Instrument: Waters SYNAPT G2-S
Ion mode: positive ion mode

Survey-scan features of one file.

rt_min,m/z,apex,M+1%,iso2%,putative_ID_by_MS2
2.75,374.084,8.3e4,-,-,
2.75,451.193,7.3e4,-,-,
2.75,130.066,3.2e4,-,-,
2.75,383.131,2.3e4,-,-,
2.75,267.121,2.3e4,-,-,
2.75,176.071,1.8e4,-,-,
2.75,429.211,1.7e4,23,-,
2.75,199.022,1.6e4,-,-,
2.75,471.219,9.3e3,-,-,
2.75,225.160,5.3e3,-,-,
2.75,365.120,4.2e3,-,-,
2.81,206.080,8.8e3,-,-,
2.81,109.065,6.3e3,-,-,
2.81,151.076,5.1e3,-,-,
2.81,193.086,4.0e3,-,-,
2.87,344.207,8.3e4,17,-,
2.87,397.110,4.1e4,16,-,
2.87,191.071,3.4e4,-,-,
2.87,221.079,1.9e4,-,-,
2.87,163.076,9.3e3,-,-,
2.95,279.132,4.3e5,-,-,
2.95,257.150,2.4e5,-,-,C12H21N2O4+
2.95,399.126,5.1e4,-,-,
2.95,240.123,2.9e4,-,-,
2.95,130.051,2.5e4,-,-,
2.95,223.094,2.1e4,-,-,
2.95,316.212,1.5e4,-,-,
2.95,129.067,1.1e4,-,-,
2.95,301.115,6.2e3,-,-,
2.95,281.137,5.7e3,-,-,
2.95,307.115,5.0e3,-,-,
2.95,227.126,4.9e3,-,-,
3.01,239.089,4.1e4,-,-,
3.01,207.100,1.7e4,8,-,
3.01,483.146,1.6e4,-,-,
3.01,451.193,1.4e4,-,-,
3.01,367.136,1.0e4,16,-,
3.01,120.081,8.2e3,-,-,
3.01,217.159,5.5e3,-,-,
3.01,230.079,5.1e3,-,-,
3.01,189.091,4.7e3,-,-,
3.09,345.151,3.1e4,-,-,
3.09,211.131,1.6e4,-,-,
3.09,304.154,1.3e4,-,-,
3.09,469.167,7.8e3,-,-,
3.09,265.105,6.9e3,-,-,
3.09,209.079,5.5e3,-,-,
3.09,123.081,4.8e3,-,-,
3.09,229.120,4.5e3,-,-,
3.09,381.116,4.0e3,-,-,
3.15,191.071,4.9e4,-,-,C11H11O3+
3.15,291.131,1.3e4,17,-,
3.23,284.186,1.6e5,14,-,
3.23,387.162,4.4e4,-,-,
3.23,463.157,3.0e4,24,12,
3.23,449.178,1.6e4,-,-,
3.23,225.111,1.4e4,-,-,
3.23,311.148,1.1e4,-,-,
3.23,247.133,8.1e3,-,-,
3.23,293.137,6.5e3,19,-,
3.23,409.146,5.3e3,-,-,
3.23,269.149,4.8e3,-,-,
3.23,201.126,4.3e3,-,-,
3.29,483.147,1.9e4,-,-,
3.29,188.071,1.1e4,-,-,
3.29,130.066,1.0e4,-,-,
3.29,309.131,5.4e3,-,-,
3.29,253.105,4.3e3,-,-,
3.35,346.222,1.1e5,-,-,
3.35,345.152,1.0e5,-,-,
3.35,385.147,6.7e4,17,-,
3.35,473.199,1.3e4,-,-,
3.35,209.115,1.2e4,11,-,
3.35,407.130,5.9e3,21,-,
3.35,239.139,5.7e3,-,-,
3.43,332.243,2.0e4,19,-,
3.43,462.233,1.9e4,27,-,
3.43,411.198,8.4e3,-,-,
3.43,455.224,5.3e3,-,-,
3.43,235.169,5.2e3,-,-,
3.43,429.185,5.2e3,-,-,
3.48,221.079,1.2e5,-,-,
3.48,181.087,5.3e4,-,-,C10H13O3+
3.48,135.081,2.8e4,-,-,
3.48,237.044,1.7e4,-,-,
3.48,163.076,1.1e4,-,-,
3.48,272.186,1.0e4,-,-,
3.48,371.167,5.5e3,-,-,
3.48,117.070,5.3e3,-,-,
3.48,450.177,4.1e3,-,-,
3.56,302.196,3.4e4,-,-,
3.56,328.212,1.5e4,-,-,
3.56,225.110,1.5e4,-,-,
3.56,274.201,9.4e3,-,-,
3.56,130.050,8.6e3,-,-,
3.56,349.089,6.7e3,-,-,
3.56,129.067,5.8e3,-,-,
3.56,304.157,5.5e3,-,-,
3.62,267.121,1.4e4,-,-,
3.62,231.136,9.0e3,-,-,
3.62,115.055,6.3e3,-,-,
3.62,358.222,6.0e3,-,-,
3.62,133.102,5.8e3,-,-,
3.62,199.022,5.2e3,-,-,
3.70,483.146,5.6e4,20,-,
3.70,207.100,1.1e4,-,-,
3.70,307.115,8.1e3,-,-,
3.70,130.066,8.1e3,-,-,
3.70,497.126,5.6e3,-,-,
3.70,249.111,5.5e3,-,-,
3.70,471.219,3.9e3,26,-,
3.76,383.131,5.3e4,16,-,
3.76,481.131,1.4e4,-,-,
3.76,354.227,1.2e4,-,-,
3.76,449.107,9.0e3,-,-,
3.82,449.141,4.9e4,-,-,
3.82,131.050,2.7e4,-,-,
3.82,193.121,9.6e3,-,-,
3.82,233.117,8.0e3,-,-,
3.82,295.188,5.9e3,-,-,
3.82,263.089,4.8e3,-,-,
3.82,251.126,4.3e3,21,-,
3.82,313.163,4.3e3,-,-,
3.82,137.060,4.2e3,-,-,
3.90,273.076,4.1e4,-,-,C15H13O5+
3.90,425.142,6.1e3,30,-,
3.96,185.115,5.4e3,-,-,
4.04,471.183,8.8e3,-,-,
4.04,180.102,7.0e3,-,-,
4.04,135.117,6.5e3,-,-,
4.04,399.162,5.5e3,-,-,
4.09,509.162,7.9e4,-,-,
4.09,333.131,1.2e4,-,-,
4.09,265.105,1.1e4,13,-,
4.09,161.060,1.0e4,-,-,
4.09,364.060,6.1e3,-,-,
4.09,467.152,4.1e3,-,-,
4.17,328.211,1.2e4,-,-,
4.17,233.077,7.7e3,-,-,
4.17,409.147,6.2e3,23,-,
4.17,397.147,5.8e3,-,-,
4.17,139.007,3.9e3,-,-,
4.23,306.137,1.1e4,-,-,
4.23,413.140,5.5e3,-,-,
4.29,369.152,2.4e6,15,2,C16H26NaO8+
4.29,293.147,7.8e5,12,2,C13H22N2NaO4+
4.29,731.278,1.9e5,31,-,
4.29,311.149,1.8e5,15,-,
4.29,135.117,4.5e4,-,-,
4.29,385.123,3.6e4,-,-,
4.29,193.121,3.1e4,13,-,
4.29,153.128,3.0e4,-,-,
4.29,147.077,2.9e4,-,-,
4.29,107.086,2.9e4,-,-,
4.29,749.251,2.4e4,-,-,
4.29,247.133,2.4e4,-,-,
4.29,125.097,2.3e4,-,-,
4.29,275.128,1.9e4,-,-,
4.29,253.155,8.9e3,-,-,
4.29,249.149,8.0e3,-,-,
4.29,231.138,7.7e3,-,-,
4.29,229.122,7.6e3,-,-,
4.29,118.066,7.5e3,-,-,
4.29,105.071,6.9e3,-,-,
4.29,219.138,5.2e3,-,-,
4.29,123.081,5.0e3,-,-,
4.29,141.019,4.5e3,-,-,
4.29,163.112,4.4e3,-,-,
4.29,223.132,4.2e3,-,-,
4.29,145.102,4.1e3,-,-,
4.29,199.022,4.0e3,-,-,
4.37,271.165,3.1e5,12,-,
4.37,429.173,2.2e5,-,-,C18H30NaO10+
4.37,130.051,6.2e4,6,-,
4.37,254.139,4.0e4,-,-,
4.37,129.067,3.0e4,-,-,
4.37,130.066,1.8e4,-,-,
4.37,315.129,1.5e4,-,-,
4.37,309.119,1.3e4,-,-,
4.37,253.142,1.1e4,-,-,
4.37,267.120,9.3e3,-,-,
4.37,355.173,9.2e3,-,-,
4.37,469.203,8.5e3,-,-,
4.37,280.087,7.9e3,-,-,
4.37,354.228,7.3e3,-,-,
4.37,149.133,7.0e3,-,-,
4.37,455.185,5.9e3,-,-,
4.37,223.073,5.8e3,-,-,
4.37,449.141,5.3e3,-,-,
4.37,451.155,4.4e3,-,-,
4.43,286.201,1.0e4,19,-,
4.43,409.183,7.2e3,-,-,
4.51,328.212,1.8e4,19,-,
4.51,431.122,5.1e3,-,-,
4.51,147.117,4.5e3,-,-,
4.57,369.152,8.2e5,14,-,C16H26NaO8+
4.57,311.149,3.6e4,-,-,
4.57,303.132,2.8e4,-,-,
4.57,193.062,2.8e4,19,-,
4.57,391.133,1.9e4,-,-,
4.57,265.143,1.2e4,-,-,
4.57,184.058,1.2e4,-,-,
4.57,400.081,1.0e4,-,-,
4.57,153.128,9.7e3,-,-,
4.57,231.138,4.0e3,-,-,
4.65,235.133,4.5e3,-,-,
4.71,330.228,1.2e5,-,-,
4.71,285.185,7.5e3,-,-,
4.71,411.162,5.1e3,-,-,
4.71,338.140,4.3e3,-,-,
4.77,429.166,1.2e4,-,-,
4.84,369.152,4.8e4,17,-,
4.84,413.141,5.1e3,-,-,
4.84,193.121,4.4e3,-,-,
4.90,303.086,4.7e4,-,-,
4.90,501.100,2.1e4,22,-,
4.90,333.131,1.3e4,-,-,
4.90,537.230,8.8e3,-,-,
4.90,165.091,5.1e3,-,-,
4.90,385.147,4.8e3,-,-,
4.90,203.107,4.2e3,-,-,
4.98,286.202,2.3e6,14,-,
4.98,449.177,5.0e4,-,-,
4.98,249.110,1.7e4,-,-,
4.98,151.076,9.9e3,-,-,
4.98,325.068,5.8e3,-,-,
4.98,247.133,4.5e3,-,-,
4.98,209.118,4.2e3,-,-,
5.04,267.120,5.0e4,11,-,
5.04,450.177,4.5e4,-,-,C22H28NO9+
5.12,330.228,6.4e4,-,-,
5.18,429.172,5.7e3,-,-,
5.18,407.167,4.8e3,-,-,
5.18,195.912,4.0e3,-,-,
5.23,363.105,1.2e5,-,-,
5.23,199.022,1.1e4,-,-,
5.23,407.130,6.9e3,18,-,
5.31,303.170,4.6e3,-,-,
5.37,463.157,3.6e5,18,-,C21H28NaO10+
5.37,151.076,7.1e4,-,-,
5.37,247.133,2.4e4,-,-,C15H19O3+
5.37,265.142,2.0e4,-,-,
5.37,240.065,1.8e4,-,-,
5.37,328.212,1.1e4,-,-,
5.37,374.253,9.0e3,-,-,
5.37,485.139,8.5e3,-,-,
5.37,123.081,6.0e3,-,-,
5.37,203.107,4.1e3,-,-,
5.45,171.064,4.2e3,-,-,
5.51,286.201,4.3e4,17,-,
5.51,473.199,4.6e3,-,-,
5.59,371.167,8.7e4,16,-,
5.59,247.096,1.1e4,-,-,
5.59,295.154,9.0e3,-,-,
5.59,393.149,5.6e3,-,-,
5.59,277.143,5.3e3,-,-,
5.59,267.120,5.2e3,-,-,
5.59,195.137,4.3e3,-,-,
5.65,276.160,5.8e3,-,-,
5.65,425.142,5.8e3,18,-,
5.70,310.201,2.1e5,-,-,
5.70,130.050,1.5e4,-,-,
5.70,429.165,6.3e3,-,-,
5.70,180.102,5.8e3,-,-,
5.70,303.171,4.6e3,-,-,
5.70,486.233,4.0e3,-,-,
5.78,387.162,5.3e3,-,-,
5.84,267.122,2.1e4,-,-,
5.84,307.115,1.9e4,-,-,
5.84,365.193,1.2e4,-,-,
5.84,298.201,4.9e3,-,-,
5.92,330.228,3.4e5,25,4,
5.92,565.261,8.2e4,-,-,
5.92,469.204,8.0e4,-,-,
5.92,288.217,4.8e4,16,-,
5.92,295.206,2.3e4,-,-,
5.92,450.176,2.0e4,24,-,
5.92,489.248,1.3e4,-,-,
5.92,372.238,1.2e4,19,-,
5.92,389.229,7.2e3,-,-,
5.92,235.169,6.9e3,-,-,
5.92,411.200,5.1e3,-,-,
5.92,467.188,4.7e3,-,-,
5.92,423.164,4.2e3,-,-,
5.98,463.157,5.6e4,-,-,
5.98,369.152,2.1e4,-,-,
5.98,151.076,1.8e4,-,-,
5.98,247.133,1.5e4,-,-,
5.98,203.107,8.8e3,-,-,
5.98,229.122,8.0e3,-,-,
5.98,201.128,7.8e3,-,-,
5.98,435.162,7.3e3,-,-,
5.98,165.092,6.8e3,-,-,
5.98,499.214,5.9e3,-,-,
5.98,265.143,5.1e3,-,-,
5.98,263.127,5.0e3,-,-,
5.98,245.118,4.9e3,-,-,
5.98,478.175,4.5e3,-,-,
5.98,187.112,4.1e3,-,-,
6.07,308.186,9.1e4,-,-,
6.07,251.128,6.8e4,15,-,
6.07,273.109,1.4e4,-,-,
6.07,385.147,1.2e4,-,-,
6.07,332.184,1.1e4,-,-,
6.07,401.177,6.4e3,-,-,
6.07,249.112,6.0e3,-,-,
6.13,300.217,4.4e5,16,-,C16H30NO4+
6.13,464.191,3.1e5,21,-,C23H30NO9+
6.13,347.222,2.1e5,-,-,
6.13,145.066,9.8e4,-,-,
6.13,329.211,9.7e4,-,-,
6.13,455.188,2.3e4,22,-,
6.13,115.055,2.1e4,-,-,
6.13,247.095,1.7e4,-,-,
6.13,402.285,1.4e4,-,-,
6.13,317.212,1.4e4,-,-,
6.13,299.201,1.2e4,-,-,
6.13,117.071,9.1e3,-,-,
6.13,269.190,7.3e3,-,-,
6.13,287.201,6.6e3,-,-,
6.13,131.086,6.3e3,-,-,
6.13,119.086,5.9e3,-,-,
6.13,455.225,5.6e3,-,-,
6.13,207.102,4.8e3,-,-,
6.13,471.220,4.8e3,-,-,
6.13,161.097,4.4e3,-,-,
6.13,139.112,4.4e3,-,-,
6.19,291.120,2.1e4,-,-,
6.19,374.253,1.4e4,-,-,
6.19,237.148,1.4e4,-,-,
6.19,413.178,1.1e4,21,-,
6.19,449.178,9.5e3,-,-,
6.19,314.221,7.2e3,-,-,
6.19,219.139,6.1e3,-,-,
6.19,217.033,6.1e3,-,-,
6.19,572.303,5.5e3,-,-,
6.27,565.261,2.4e5,-,-,C27H42NaO11+
6.27,457.204,7.5e4,19,-,
6.27,398.253,2.4e4,-,-,
6.27,490.263,2.2e4,26,-,
6.27,331.227,2.1e4,-,-,
6.27,411.162,1.8e4,24,-,
6.27,349.238,1.4e4,-,-,
6.27,507.258,1.2e4,-,-,
6.27,223.169,1.0e4,-,-,
6.27,297.168,9.8e3,-,-,
6.27,605.256,9.8e3,-,-,
6.27,281.172,7.0e3,-,-,
6.27,253.195,6.6e3,-,-,
6.27,205.159,6.3e3,-,-,
6.27,133.102,5.0e3,-,-,
6.27,560.307,4.6e3,-,-,
6.27,399.200,4.0e3,-,-,
6.33,310.202,3.2e6,17,-,
6.33,365.121,1.8e5,15,-,
6.33,288.160,1.7e5,-,-,
6.33,358.259,6.6e4,20,-,
6.33,285.181,4.4e4,-,-,
6.33,307.163,3.3e4,-,-,
6.33,486.173,3.0e4,24,-,
6.33,121.102,1.9e4,-,-,
6.33,189.089,1.6e4,-,-,
6.33,493.168,1.5e4,-,-,
6.33,149.097,1.4e4,-,-,
6.33,505.240,1.3e4,32,-,
6.33,165.091,1.1e4,-,-,
6.33,271.206,9.2e3,-,-,
6.33,409.147,8.9e3,20,-,
6.33,465.247,8.6e3,-,-,
6.33,203.071,8.0e3,-,-,
6.33,167.107,7.3e3,-,-,
6.33,424.200,5.7e3,-,-,
6.41,204.087,1.9e4,-,-,
6.41,412.284,1.6e4,30,-,
6.41,430.294,1.3e4,-,-,
6.41,349.199,1.1e4,-,-,
6.41,241.144,9.3e3,-,-,
6.41,338.139,7.4e3,-,-,
6.41,275.128,7.2e3,-,-,
6.41,138.056,7.1e3,-,-,
6.41,292.158,6.9e3,-,-,
6.41,501.228,5.6e3,-,-,
6.41,235.132,5.3e3,-,-,
6.41,151.112,4.1e3,-,-,
6.47,367.136,2.3e5,-,-,
6.47,336.217,7.0e4,-,-,
6.47,199.022,4.3e4,6,-,
6.47,453.172,2.5e4,23,-,
6.47,293.136,2.5e4,-,-,
6.47,344.243,2.3e4,-,-,
6.47,373.273,1.6e4,-,-,
6.47,191.106,1.2e4,-,-,
6.47,351.141,1.1e4,-,-,
6.47,353.157,1.1e4,-,-,
6.47,389.120,8.8e3,-,-,
6.47,277.142,7.9e3,-,-,
6.47,351.215,7.0e3,-,-,
6.47,147.080,6.9e3,-,-,
6.47,123.117,6.4e3,-,-,
6.47,393.224,6.0e3,26,-,
